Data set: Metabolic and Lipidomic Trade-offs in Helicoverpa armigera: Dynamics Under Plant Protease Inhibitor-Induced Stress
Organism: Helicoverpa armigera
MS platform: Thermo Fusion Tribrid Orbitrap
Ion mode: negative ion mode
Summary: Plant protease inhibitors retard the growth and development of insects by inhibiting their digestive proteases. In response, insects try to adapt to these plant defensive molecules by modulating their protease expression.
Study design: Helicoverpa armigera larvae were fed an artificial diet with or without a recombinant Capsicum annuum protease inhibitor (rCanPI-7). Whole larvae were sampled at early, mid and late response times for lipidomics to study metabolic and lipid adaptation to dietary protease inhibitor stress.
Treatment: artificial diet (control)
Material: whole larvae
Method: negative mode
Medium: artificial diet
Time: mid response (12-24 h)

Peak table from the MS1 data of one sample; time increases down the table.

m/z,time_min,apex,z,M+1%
641.465,1.41,2.7e4,-,-
473.222,1.41,2.6e4,1,31
607.423,1.41,2.4e4,1,51
468.308,1.41,2.4e4,-,-
496.305,1.41,2.0e4,-,-
341.234,1.41,2.0e4,-,-
703.538,1.41,2.0e4,-,-
495.204,1.41,1.9e4,-,-
427.232,1.41,1.8e4,-,-
532.269,1.41,1.8e4,1,33
564.293,1.41,1.7e4,-,-
468.237,1.41,1.7e4,-,-
733.429,1.41,1.7e4,-,-
439.185,1.41,1.7e4,-,-
854.482,1.41,1.7e4,1,55
436.282,1.41,1.6e4,-,-
801.416,1.41,1.4e4,-,-
311.599,1.41,1.3e4,-,-
581.274,1.41,1.2e4,-,-
387.171,1.41,1.1e4,-,-
455.159,1.41,1.1e4,-,-
575.120,1.41,1.1e4,-,-
339.229,1.41,1.1e4,-,-
715.439,1.41,1.1e4,-,-
469.242,1.41,1.0e4,-,-
391.226,1.41,9.7e3,-,-
730.253,1.41,9.7e3,-,-
441.182,1.41,9.4e3,-,-
412.156,1.44,6.1e4,-,-
371.198,1.44,5.5e4,1,21
533.175,1.44,4.6e4,1,20
272.036,1.44,3.5e4,-,-
717.455,1.44,3.5e4,1,45
443.197,1.44,3.1e4,1,21
601.163,1.44,3.0e4,1,21
359.244,1.44,2.7e4,-,-
313.255,1.44,2.4e4,-,-
502.258,1.44,2.3e4,-,-
511.185,1.44,2.3e4,-,-
549.275,1.44,1.7e4,-,-
271.192,1.44,1.6e4,-,-
558.278,1.44,1.6e4,-,-
433.198,1.44,1.5e4,-,-
683.259,1.44,1.5e4,-,-
785.442,1.44,1.5e4,1,79
411.216,1.44,1.4e4,-,-
450.298,1.44,1.4e4,-,-
403.270,1.44,1.3e4,-,-
419.231,1.44,1.2e4,-,-
617.138,1.44,1.1e4,-,-
517.201,1.47,7.7e4,1,20
585.189,1.47,3.7e4,-,-
451.271,1.47,3.6e4,-,-
472.248,1.47,3.5e4,1,26
516.274,1.47,3.2e4,1,33
560.300,1.47,3.0e4,1,30
458.162,1.47,2.8e4,-,-
301.239,1.47,2.7e4,-,-
669.151,1.47,1.7e4,-,-
450.263,1.47,1.5e4,-,-
281.213,1.47,1.3e4,-,-
507.173,1.47,1.2e4,-,-
487.248,1.47,1.1e4,-,-
481.151,1.47,1.0e4,-,-
394.297,1.47,1.0e4,-,-
653.177,1.50,1.5e4,-,-
647.160,1.50,1.3e4,-,-
471.333,1.50,1.3e4,-,-
639.449,1.50,1.1e4,-,-
467.302,1.50,1.1e4,-,-
676.210,1.50,1.0e4,-,-
517.303,1.50,9.1e3,-,-
316.948,1.53,4.1e4,-,-
405.242,1.53,3.9e4,1,28
413.255,1.53,3.5e4,1,20
386.292,1.53,3.2e4,-,-
384.936,1.53,2.5e4,-,-
525.335,1.53,2.5e4,1,31
481.318,1.53,2.2e4,1,35
452.923,1.53,2.0e4,-,-
400.910,1.53,1.8e4,-,-
604.288,1.53,1.5e4,-,-
468.897,1.53,1.4e4,-,-
242.944,1.53,1.4e4,-,-
579.172,1.53,1.4e4,-,-
536.885,1.53,1.3e4,-,-
520.911,1.53,1.2e4,-,-
737.139,1.53,1.1e4,-,-
255.233,1.53,1.0e4,-,-
721.164,1.53,9.2e3,-,-
642.468,1.53,9.1e3,-,-
582.342,1.56,7.0e4,1,31
269.213,1.56,6.7e4,1,19
448.247,1.56,5.9e4,1,17
248.961,1.56,3.8e4,-,-
494.289,1.56,2.9e4,1,38
378.919,1.56,2.5e4,-,-
469.318,1.56,2.4e4,-,-
394.892,1.56,2.1e4,-,-
361.200,1.56,2.1e4,-,-
275.202,1.56,1.8e4,-,-
310.932,1.56,1.8e4,-,-
462.880,1.56,1.3e4,-,-
516.235,1.56,1.3e4,-,-
446.906,1.56,1.1e4,-,-
260.874,1.56,1.0e4,-,-
514.894,1.56,9.8e3,-,-
530.868,1.56,9.5e3,-,-
619.290,1.59,5.4e4,1,33
493.290,1.59,5.3e4,-,-
799.252,1.59,4.9e4,-,-
431.221,1.59,4.4e4,-,-
256.192,1.59,4.0e4,-,-
747.239,1.59,3.3e4,-,-
815.227,1.59,2.8e4,-,-
403.226,1.59,1.7e4,-,-
323.169,1.59,1.7e4,-,-
561.278,1.59,1.7e4,-,-
793.235,1.59,1.4e4,-,-
637.323,1.59,1.2e4,-,-
679.251,1.62,4.6e4,-,-
544.268,1.62,4.5e4,1,25
379.156,1.62,4.4e4,1,25
1191.586,1.62,3.1e4,1,51
725.248,1.62,2.2e4,-,-
481.257,1.62,1.4e4,-,-
557.274,1.62,1.4e4,-,-
447.144,1.62,1.3e4,-,-
636.317,1.62,1.2e4,-,-
438.263,1.65,1.6e4,-,-
688.182,1.65,1.3e4,-,-
788.510,1.68,7.6e4,-,-
595.317,1.68,4.7e4,-,-
625.415,1.68,2.1e4,-,-
832.446,1.68,2.0e4,-,-
579.286,1.68,1.9e4,-,-
1138.548,1.68,1.7e4,-,-
500.270,1.68,1.6e4,-,-
461.281,1.68,1.6e4,-,-
680.307,1.68,1.4e4,-,-
311.180,1.68,1.3e4,-,-
647.281,1.68,9.8e3,-,-
432.224,1.68,9.6e3,-,-
566.250,1.68,9.6e3,-,-
461.313,1.68,9.3e3,-,-
562.342,1.70,4.1e4,-,-
277.218,1.70,2.9e4,-,-
1160.530,1.70,1.8e4,1,100
1034.497,1.70,1.7e4,-,-
588.244,1.70,1.6e4,-,-
562.290,1.73,5.6e4,-,-
562.296,1.73,5.0e4,-,-
1112.607,1.73,4.8e4,1,68
520.292,1.73,4.7e4,-,-
1079.634,1.73,4.6e4,1,51
1116.566,1.73,3.9e4,1,63
786.440,1.73,3.4e4,1,62
1018.526,1.73,3.2e4,1,33
445.237,1.73,2.7e4,-,-
586.291,1.73,1.7e4,-,-
987.492,1.73,9.5e3,-,-
1075.543,1.73,9.4e3,-,-
1059.569,1.76,7.8e4,1,48
971.516,1.76,7.5e4,1,38
629.334,1.76,6.1e4,1,28
645.306,1.76,5.7e4,1,32
502.295,1.76,5.6e4,1,29
1041.545,1.76,5.1e4,1,42
1039.504,1.76,4.8e4,-,-
331.205,1.76,4.8e4,-,-
552.287,1.76,4.5e4,-,-
1092.543,1.76,3.5e4,1,48
812.547,1.76,3.3e4,1,38
1127.556,1.76,3.3e4,1,44
408.312,1.76,3.2e4,-,-
766.279,1.76,3.2e4,-,-
378.151,1.76,3.1e4,-,-
451.230,1.76,2.9e4,-,-
699.295,1.76,2.5e4,-,-
629.501,1.76,2.5e4,1,50
589.260,1.76,2.2e4,-,-
576.295,1.76,2.2e4,-,-
333.202,1.76,2.1e4,-,-
339.254,1.76,2.1e4,-,-
714.265,1.76,1.9e4,-,-
572.241,1.76,1.8e4,-,-
574.189,1.76,1.7e4,-,-
482.253,1.76,1.5e4,-,-
717.453,1.76,1.5e4,-,-
505.202,1.76,1.5e4,-,-
606.342,1.76,1.4e4,-,-
620.275,1.76,1.4e4,-,-
1085.509,1.76,1.3e4,-,-
534.220,1.76,1.2e4,-,-
657.330,1.76,1.2e4,-,-
1195.543,1.76,1.2e4,-,-
236.106,1.76,9.8e3,-,-
631.517,1.79,8.8e4,1,38
383.242,1.79,8.0e4,1,20
880.548,1.79,4.5e4,1,50
611.490,1.79,3.9e4,1,39
378.250,1.79,3.9e4,-,-
595.321,1.79,3.9e4,-,-
627.432,1.79,3.7e4,1,38
646.278,1.79,3.4e4,-,-
474.290,1.79,3.3e4,-,-
400.271,1.79,2.7e4,-,-
832.573,1.79,2.6e4,1,52
295.238,1.79,2.5e4,-,-
474.301,1.79,1.8e4,-,-
609.438,1.79,1.6e4,-,-
926.554,1.79,1.5e4,-,-
922.596,1.79,1.5e4,-,-
439.284,1.79,1.3e4,-,-
792.482,1.79,1.2e4,-,-
1033.492,1.79,1.2e4,-,-
880.496,1.79,1.1e4,-,-
1123.466,1.79,1.1e4,1,67
424.247,1.82,7.5e4,1,26
524.299,1.82,7.2e4,1,21
1017.522,1.82,6.8e4,-,-
604.221,1.82,6.4e4,1,24
520.251,1.82,5.5e4,-,-
397.227,1.82,5.4e4,-,-
441.253,1.82,4.7e4,1,21
812.508,1.82,3.4e4,1,40
468.273,1.82,2.7e4,-,-
671.523,1.82,2.3e4,-,-
580.288,1.82,2.2e4,-,-
415.180,1.82,2.0e4,-,-
620.194,1.82,2.0e4,-,-
562.283,1.82,2.0e4,-,-
721.539,1.82,1.9e4,-,-
941.567,1.82,1.9e4,-,-
541.251,1.82,1.7e4,-,-
619.186,1.82,1.6e4,-,-
667.438,1.82,1.4e4,-,-
1055.479,1.82,1.4e4,1,58
515.244,1.82,1.3e4,-,-
583.290,1.82,1.3e4,-,-
559.242,1.82,1.3e4,-,-
517.306,1.82,1.2e4,-,-
312.971,1.82,1.1e4,-,-
902.530,1.82,1.1e4,-,-
414.172,1.82,1.1e4,-,-
1101.477,1.82,1.0e4,-,-
622.194,1.82,1.0e4,-,-
594.224,1.82,9.4e3,-,-
534.285,1.85,9.4e4,1,32
483.333,1.85,9.0e4,1,28
830.532,1.85,8.1e4,1,40
588.256,1.85,5.6e4,-,-
626.212,1.85,5.2e4,1,37
462.264,1.85,4.9e4,-,-
473.266,1.85,4.0e4,-,-
418.256,1.85,3.1e4,-,-
391.238,1.85,2.6e4,-,-
270.208,1.85,2.6e4,-,-
1040.508,1.85,2.5e4,-,-
872.579,1.85,2.1e4,1,50
1063.528,1.85,1.8e4,-,-
355.271,1.85,1.6e4,-,-
520.233,1.85,1.4e4,-,-
471.212,1.85,1.2e4,-,-
668.197,1.85,1.2e4,-,-
982.545,1.85,1.2e4,-,-
477.346,1.85,1.2e4,-,-
520.312,1.85,1.2e4,-,-
698.291,1.88,5.5e4,-,-
421.227,1.88,5.3e4,1,27
453.323,1.88,3.7e4,1,23
672.209,1.88,3.5e4,1,31
575.261,1.88,2.8e4,1,45
417.286,1.88,2.6e4,-,-
532.222,1.88,2.5e4,1,40
467.289,1.88,2.0e4,-,-
876.537,1.88,1.9e4,1,45
852.514,1.88,1.8e4,1,43
711.529,1.88,1.7e4,-,-
439.222,1.88,1.5e4,-,-
455.186,1.88,1.4e4,-,-
858.514,1.88,1.4e4,-,-
578.227,1.88,1.3e4,-,-
808.184,1.88,1.2e4,-,-
756.170,1.88,1.0e4,-,-
988.491,1.88,1.0e4,-,-
890.542,1.88,9.3e3,-,-
898.519,1.88,9.3e3,-,-
491.235,1.91,3.2e4,1,27
694.200,1.91,2.7e4,1,39
1107.491,1.91,2.3e4,1,55
740.197,1.91,2.3e4,-,-
356.258,1.91,2.1e4,-,-
500.184,1.91,1.5e4,-,-
920.501,1.91,1.4e4,-,-
283.228,1.91,1.2e4,-,-
397.271,1.91,1.1e4,-,-
643.248,1.91,9.4e3,-,-
678.226,1.94,8.7e4,1,31
746.214,1.94,4.1e4,1,32
600.209,1.94,2.3e4,-,-
485.280,1.94,1.3e4,-,-
282.208,1.94,1.0e4,-,-
519.319,1.94,9.5e3,-,-
393.276,1.97,7.4e4,1,24
271.228,1.97,5.9e4,1,20
341.270,1.97,5.9e4,1,22
405.242,1.97,4.8e4,1,20
402.242,1.97,2.9e4,1,30
762.188,1.97,1.9e4,1,33
814.201,1.97,1.7e4,-,-
830.175,1.97,9.5e3,-,-
606.304,2.00,7.6e4,1,32
435.248,2.00,2.3e4,-,-
621.305,2.00,2.2e4,-,-
548.300,2.00,2.0e4,1,34
860.469,2.00,1.4e4,-,-
528.286,2.00,1.2e4,-,-
967.580,2.00,9.7e3,-,-
674.291,2.03,3.6e4,1,21
493.174,2.03,1.4e4,-,-
742.278,2.03,1.3e4,-,-
637.433,2.03,1.2e4,-,-
361.167,2.03,1.2e4,-,-
788.545,2.03,1.1e4,-,-
622.442,2.03,9.8e3,-,-
431.203,2.06,7.0e4,1,18
638.332,2.06,4.4e4,1,30
394.146,2.06,4.4e4,-,-
395.154,2.06,3.6e4,1,23
440.151,2.06,3.5e4,-,-
591.464,2.06,3.2e4,1,35
666.061,2.06,2.9e4,1,43
639.277,2.06,2.4e4,1,31
549.284,2.06,2.2e4,1,26
515.290,2.06,1.9e4,-,-
407.238,2.06,1.8e4,-,-
364.249,2.06,1.7e4,-,-
435.334,2.06,1.5e4,-,-
379.189,2.06,1.4e4,-,-
627.301,2.06,1.4e4,-,-
567.178,2.06,1.2e4,-,-
561.161,2.06,1.0e4,-,-
707.265,2.06,1.0e4,-,-
613.446,2.06,9.8e3,-,-
379.210,2.06,9.6e3,-,-
416.292,2.09,2.2e4,-,-
520.910,2.09,1.7e4,-,-
499.190,2.09,1.7e4,-,-
425.186,2.09,1.4e4,-,-
546.284,2.09,1.3e4,-,-
447.177,2.09,1.3e4,-,-
515.165,2.09,1.1e4,-,-
723.382,2.09,1.0e4,-,-
424.156,2.09,9.8e3,-,-
393.172,2.12,8.6e4,1,22
316.948,2.12,5.1e4,-,-
449.264,2.12,5.0e4,-,-
248.961,2.12,3.6e4,-,-
452.923,2.12,3.4e4,-,-
384.935,2.12,3.3e4,-,-
378.919,2.12,3.2e4,-,-
461.159,2.12,3.0e4,-,-
406.235,2.12,2.7e4,-,-
438.135,2.12,2.5e4,-,-
310.931,2.12,2.2e4,-,-
394.891,2.12,2.0e4,-,-
529.147,2.12,2.0e4,-,-
446.906,2.12,2.0e4,-,-
242.944,2.12,2.0e4,-,-
517.251,2.12,2.0e4,-,-
393.138,2.12,1.9e4,-,-
514.894,2.12,1.8e4,-,-
468.897,2.12,1.6e4,-,-
586.238,2.12,1.5e4,-,-
400.909,2.12,1.3e4,-,-
462.880,2.12,1.3e4,-,-
654.226,2.12,1.2e4,-,-
260.874,2.12,1.2e4,-,-
536.885,2.12,1.0e4,-,-
530.867,2.12,9.9e3,-,-
306.919,2.12,9.7e3,-,-
332.922,2.12,9.7e3,-,-
597.134,2.12,9.5e3,-,-
588.898,2.12,9.5e3,-,-
582.881,2.12,9.4e3,-,-
529.281,2.15,4.5e4,1,40
314.234,2.15,2.3e4,-,-
379.261,2.15,2.2e4,-,-
422.140,2.15,1.5e4,-,-
585.238,2.15,1.4e4,-,-
445.260,2.15,1.3e4,-,-
537.335,2.15,1.3e4,-,-
768.294,2.18,8.6e4,-,-
621.438,2.18,2.8e4,-,-
588.332,2.18,2.6e4,1,30
609.324,2.18,1.4e4,-,-
507.326,2.18,1.2e4,-,-
637.325,2.18,1.1e4,-,-
1039.603,2.21,4.0e4,1,47
